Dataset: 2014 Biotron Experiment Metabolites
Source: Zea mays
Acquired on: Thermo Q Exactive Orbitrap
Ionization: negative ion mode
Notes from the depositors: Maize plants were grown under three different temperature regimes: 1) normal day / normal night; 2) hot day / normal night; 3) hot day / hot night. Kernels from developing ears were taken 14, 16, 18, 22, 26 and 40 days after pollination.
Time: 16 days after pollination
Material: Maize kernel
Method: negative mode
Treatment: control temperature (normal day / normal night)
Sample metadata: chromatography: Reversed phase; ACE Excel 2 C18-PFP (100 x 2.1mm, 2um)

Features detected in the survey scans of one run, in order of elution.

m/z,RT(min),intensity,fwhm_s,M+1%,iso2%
469.1106,12.79,9.9e4,5,21,-
323.1056,12.79,5.9e4,7,-,-
537.0952,12.79,3.5e4,5,-,-
395.1050,12.79,3.0e4,5,-,-
239.1655,12.79,2.6e4,7,-,-
346.9941,12.79,2.4e4,4,-,-
553.2844,12.79,2.4e4,6,-,-
391.0943,12.80,2.3e4,4,-,-
723.3781,12.82,2.8e5,4,37,10
791.3698,12.82,6.4e4,5,33,-
450.2620,12.82,5.1e4,6,32,-
638.3294,12.84,3.9e4,4,-,-
388.3072,12.84,3.8e4,4,-,-
197.1181,12.84,3.8e4,6,-,-
307.1569,12.84,2.8e4,5,-,-
630.2995,12.85,8.3e4,6,35,-
271.1904,12.85,5.0e4,5,-,-
339.1831,12.85,3.3e4,5,-,-
698.2874,12.85,3.2e4,6,-,-
579.2834,12.85,2.7e4,4,-,-
405.1047,12.85,2.3e4,10,-,-
520.2689,12.86,2.2e5,6,27,-
429.1515,12.86,1.7e5,6,23,-
449.1746,12.86,1.2e5,5,30,38
287.2230,12.86,1.1e5,6,23,-
337.1188,12.86,7.2e4,27,23,-
505.1505,12.86,6.8e4,31,30,-
497.1364,12.86,5.8e4,5,-,-
542.2505,12.86,4.5e4,6,-,-
833.5145,12.86,4.0e4,14,-,-
193.1593,12.86,3.7e4,4,-,-
351.1348,12.86,3.7e4,4,-,-
100.9333,12.86,2.8e4,68,-,-
262.9758,12.86,2.4e4,31,-,-
343.1393,12.86,2.3e4,7,-,-
126.9047,12.87,3.5e4,40,-,-
329.1523,12.87,3.1e4,4,-,-
161.0820,12.87,3.0e4,19,-,-
383.2407,12.89,3.2e5,5,19,-
451.2269,12.89,7.1e4,4,34,-
